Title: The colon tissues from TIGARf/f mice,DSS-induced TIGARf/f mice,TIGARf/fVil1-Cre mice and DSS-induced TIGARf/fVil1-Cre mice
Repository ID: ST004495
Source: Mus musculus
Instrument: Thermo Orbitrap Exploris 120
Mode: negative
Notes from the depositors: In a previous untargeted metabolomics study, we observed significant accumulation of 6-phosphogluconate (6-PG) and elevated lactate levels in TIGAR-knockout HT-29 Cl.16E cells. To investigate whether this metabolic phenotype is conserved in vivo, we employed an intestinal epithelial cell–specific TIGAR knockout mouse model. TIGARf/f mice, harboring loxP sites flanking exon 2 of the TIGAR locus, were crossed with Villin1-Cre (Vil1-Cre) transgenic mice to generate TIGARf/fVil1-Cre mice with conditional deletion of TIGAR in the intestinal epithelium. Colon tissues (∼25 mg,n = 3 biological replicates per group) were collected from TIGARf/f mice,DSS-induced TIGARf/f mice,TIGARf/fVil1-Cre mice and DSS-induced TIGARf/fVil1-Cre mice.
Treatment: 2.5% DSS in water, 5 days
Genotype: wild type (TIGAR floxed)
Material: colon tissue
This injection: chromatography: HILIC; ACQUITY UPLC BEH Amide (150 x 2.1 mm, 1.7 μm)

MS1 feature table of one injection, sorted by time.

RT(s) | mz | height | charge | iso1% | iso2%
362 | 545.015 | 3.3e5 | - | - | -
362 | 904.009 | 2.9e5 | - | - | -
362 | 709.021 | 2.3e5 | - | - | -
362 | 731.012 | 1.1e6 | - | - | -
362 | 96.757 | 2.4e5 | - | - | -
362 | 88.561 | 8.9e5 | - | - | -
362 | 463.012 | 5.2e5 | - | - | -
362 | 627.018 | 3.7e5 | - | - | -
362 | 949.022 | 3.0e5 | - | - | -
362 | 117.258 | 2.8e5 | - | - | -
363 | 783.025 | 6.9e5 | - | - | -
363 | 345.015 | 5.8e5 | - | - | -
363 | 79.561 | 5.2e5 | - | - | -
363 | 990.021 | 4.4e5 | - | - | -
363 | 93.021 | 3.7e5 | - | - | -
363 | 137.759 | 3.6e5 | - | - | -
363 | 127.997 | 3.2e5 | - | - | -
363 | 1043.551 | 1.1e6 | 2 | 122 | -
363 | 920.547 | 1.0e6 | - | - | -
363 | 838.043 | 7.9e5 | - | - | -
363 | 932.027 | 7.4e5 | - | - | -
363 | 203.082 | 6.1e5 | - | - | -
363 | 850.022 | 5.5e5 | - | - | -
363 | 280.979 | 4.7e5 | - | - | -
363 | 1014.532 | 4.6e5 | - | - | -
363 | 410.987 | 4.4e5 | - | - | -
363 | 76.256 | 3.8e5 | - | - | -
363 | 381.009 | 3.5e5 | - | - | -
363 | 690.993 | 2.7e5 | - | - | -
363 | 88.561 | 1.1e6 | - | - | -
363 | 879.546 | 8.2e5 | - | - | -
363 | 70.449 | 7.3e5 | - | - | -
363 | 97.672 | 6.2e5 | - | - | -
363 | 288.008 | 5.4e5 | - | - | -
363 | 608.991 | 4.3e5 | - | - | -
363 | 891.526 | 4.1e5 | - | - | -
363 | 106.784 | 3.9e5 | - | - | -
364 | 509.022 | 6.5e5 | - | - | -
364 | 116.973 | 6.5e5 | - | - | -
364 | 986.013 | 4.8e5 | - | - | -
364 | 973.529 | 4.8e5 | - | - | -
364 | 718.011 | 4.2e5 | - | - | -
364 | 607.488 | 4.0e5 | - | - | -
364 | 865.028 | 3.9e5 | - | - | -
364 | 732.016 | 3.5e5 | - | - | -
364 | 173.057 | 8.9e5 | - | - | -
364 | 1014.029 | 8.4e5 | - | - | -
364 | 574.993 | 7.7e5 | - | - | -
364 | 492.990 | 5.9e5 | - | - | -
364 | 242.043 | 4.8e5 | - | - | -
364 | 822.006 | 4.1e5 | - | - | -
364 | 96.757 | 3.8e5 | - | - | -
364 | 201.071 | 3.7e5 | - | - | -
364 | 650.012 | 3.1e5 | - | - | -
364 | 452.014 | 2.9e5 | - | - | -
364 | 702.025 | 2.5e5 | - | - | -
364 | 973.028 | 8.7e5 | - | - | -
364 | 891.024 | 6.0e5 | - | - | -
364 | 196.994 | 4.0e5 | - | - | -
364 | 470.011 | 3.8e5 | - | - | -
364 | 656.997 | 1.0e6 | - | - | -
364 | 427.018 | 4.7e5 | - | - | -
364 | 636.010 | 4.3e5 | - | - | -
364 | 895.018 | 4.1e5 | - | - | -
365 | 93.021 | 2.4e5 | - | - | -
366 | 99.006 | 2.4e5 | - | - | -
366 | 709.020 | 1.9e5 | - | - | -
366 | 283.029 | 1.6e5 | - | - | -
366 | 554.007 | 6.5e5 | - | - | -
366 | 526.987 | 2.7e5 | - | - | -
366 | 690.993 | 2.2e5 | - | - | -
366 | 568.010 | 2.1e5 | - | - | -
366 | 204.053 | 1.5e5 | - | - | -
366 | 85.004 | 1.1e6 | - | - | -
366 | 472.004 | 6.2e5 | - | - | -
366 | 791.982 | 1.3e5 | - | - | -
366 | 926.967 | 1.3e5 | - | - | -
367 | 83.025 | 2.1e5 | - | - | -
367 | 222.030 | 1.6e5 | - | - | -
367 | 303.034 | 1.5e5 | - | - | -
367 | 800.015 | 1.5e5 | - | - | -
367 | 225.994 | 8.3e5 | - | - | -
367 | 390.000 | 8.0e5 | - | - | -
367 | 235.974 | 5.2e5 | - | - | -
367 | 495.380 | 2.2e5 | 1 | 31 | -
367 | 171.027 | 1.8e5 | - | - | -
367 | 918.978 | 1.5e5 | - | - | -
367 | 127.001 | 1.0e6 | - | - | -
367 | 307.998 | 6.6e5 | - | - | -
367 | 156.991 | 3.0e5 | - | - | -
367 | 263.012 | 1.9e5 | - | - | -
367 | 194.989 | 1.4e5 | - | - | -
367 | 234.976 | 1.8e5 | - | - | -
367 | 182.057 | 1.4e5 | - | - | -
368 | 754.974 | 1.6e5 | - | - | -
368 | 197.093 | 1.5e5 | - | - | -
368 | 276.073 | 1.3e5 | - | - | -
368 | 249.150 | 1.8e5 | - | - | -
368 | 672.971 | 1.7e5 | - | - | -
368 | 203.094 | 1.3e5 | - | - | -
368 | 836.977 | 1.3e5 | - | - | -
369 | 112.986 | 4.1e5 | - | - | -
369 | 470.323 | 3.4e5 | 1 | 29 | -
369 | 442.292 | 2.1e5 | 1 | 24 | -
369 | 398.123 | 1.3e5 | - | - | -
369 | 498.355 | 6.5e5 | 1 | 29 | 6
369 | 89.024 | 5.9e5 | - | - | -
369 | 204.078 | 2.5e5 | - | - | -
369 | 134.047 | 1.1e6 | 1 | 7 | -
369 | 637.442 | 3.9e5 | 2 | 79 | -
369 | 410.314 | 2.6e5 | - | - | -
370 | 409.311 | 8.3e5 | - | - | -
371 | 524.358 | 4.5e5 | 2 | 73 | -
374 | 411.273 | 1.4e5 | 2 | 50 | -
375 | 116.929 | 2.1e5 | - | - | -
375 | 83.025 | 1.8e5 | - | - | -
377 | 112.986 | 4.2e5 | - | - | -
377 | 131.035 | 1.3e5 | - | - | -
378 | 116.972 | 2.0e5 | - | - | -
379 | 158.939 | 2.2e5 | - | - | -
379 | 232.925 | 1.7e5 | - | - | -
379 | 143.991 | 5.8e5 | - | - | -
380 | 597.387 | 6.9e5 | 1 | 32 | 7
380 | 116.929 | 3.3e5 | - | - | -
380 | 116.972 | 2.0e5 | - | - | -
381 | 241.012 | 3.6e5 | 1 | 8 | -
381 | 119.947 | 2.0e5 | - | - | -
381 | 290.088 | 1.5e5 | - | - | -
381 | 303.033 | 3.6e5 | 1 | 8 | -
381 | 325.015 | 1.4e5 | - | - | -
381 | 83.025 | 1.7e5 | - | - | -
382 | 116.973 | 1.8e5 | - | - | -
383 | 416.052 | 1.6e5 | 1 | 11 | -
383 | 695.507 | 1.6e5 | 1 | 42 | 12
383 | 170.043 | 9.6e5 | 1 | 6 | -
383 | 116.929 | 3.7e5 | - | - | -
383 | 194.906 | 2.1e5 | - | - | -
383 | 334.050 | 2.0e5 | 1 | 9 | -
383 | 252.046 | 1.3e5 | - | - | -
383 | 199.070 | 2.2e5 | - | - | -
383 | 83.025 | 1.6e5 | - | - | -
383 | 246.030 | 1.5e5 | - | - | -
384 | 112.986 | 4.8e5 | - | - | -
384 | 396.218 | 1.6e5 | 1 | 36 | -
384 | 315.081 | 1.5e5 | - | - | -
384 | 172.958 | 3.4e5 | - | - | -
384 | 154.947 | 3.3e5 | - | - | -
384 | 112.052 | 2.6e5 | - | - | -
384 | 425.123 | 1.4e5 | 1 | 22 | -
384 | 146.082 | 8.4e5 | 1 | 8 | -
384 | 105.019 | 2.1e5 | - | - | -
384 | 204.078 | 2.0e5 | - | - | -
384 | 498.355 | 1.9e5 | 1 | 39 | -
384 | 398.123 | 1.5e5 | - | - | -
385 | 220.119 | 4.1e5 | 1 | 10 | -
385 | 197.029 | 2.6e5 | - | - | -
385 | 321.083 | 1.7e5 | 1 | 17 | -
385 | 173.018 | 5.8e5 | 1 | 5 | -
385 | 469.339 | 5.2e5 | 1 | 28 | -
385 | 228.051 | 2.9e5 | 1 | 13 | -
385 | 265.103 | 2.4e5 | - | - | -
385 | 87.009 | 1.7e5 | - | - | -
385 | 444.219 | 1.6e5 | - | - | -
385 | 128.035 | 1.5e5 | - | - | -
385 | 103.004 | 1.3e5 | - | - | -
385 | 89.024 | 9.1e5 | - | - | -
385 | 241.092 | 7.2e5 | 1 | 7 | -
385 | 291.167 | 5.1e5 | 1 | 12 | -
385 | 75.009 | 3.5e5 | - | - | -
385 | 83.025 | 2.4e5 | - | - | -
385 | 422.237 | 1.4e5 | - | - | -
385 | 299.088 | 7.4e5 | 1 | 9 | 7
385 | 261.132 | 4.1e5 | - | - | -
385 | 213.017 | 4.0e5 | 1 | 7 | -
385 | 452.139 | 3.7e5 | - | - | -
385 | 545.253 | 3.1e5 | 1 | 22 | -
385 | 101.024 | 3.0e5 | - | - | -
385 | 392.201 | 3.0e5 | 1 | 18 | -
385 | 163.025 | 2.7e5 | - | - | -
385 | 523.270 | 2.7e5 | 1 | 17 | -
385 | 654.340 | 2.6e5 | 1 | 23 | -
385 | 72.993 | 2.5e5 | - | - | -
385 | 676.322 | 2.5e5 | 1 | 26 | -
385 | 785.410 | 1.8e5 | - | - | -
385 | 807.392 | 1.4e5 | 1 | 31 | -
385 | 209.155 | 1.4e5 | - | - | -
386 | 112.052 | 6.6e5 | 1 | 5 | -
386 | 288.051 | 2.0e5 | - | - | -
386 | 414.183 | 2.0e5 | - | - | -
386 | 698.304 | 1.8e5 | 1 | 27 | -
386 | 567.235 | 2.0e5 | 1 | 23 | -
386 | 589.216 | 4.7e5 | 1 | 24 | -
386 | 605.190 | 2.1e5 | 1 | 18 | 13
386 | 188.021 | 2.1e5 | - | - | -
386 | 742.268 | 1.6e5 | 1 | 27 | -
386 | 365.116 | 2.0e5 | 1 | 12 | -
386 | 518.168 | 1.8e5 | - | - | -
386 | 368.091 | 1.4e5 | - | - | -
387 | 213.997 | 3.0e5 | - | - | -
387 | 150.042 | 2.5e5 | - | - | -
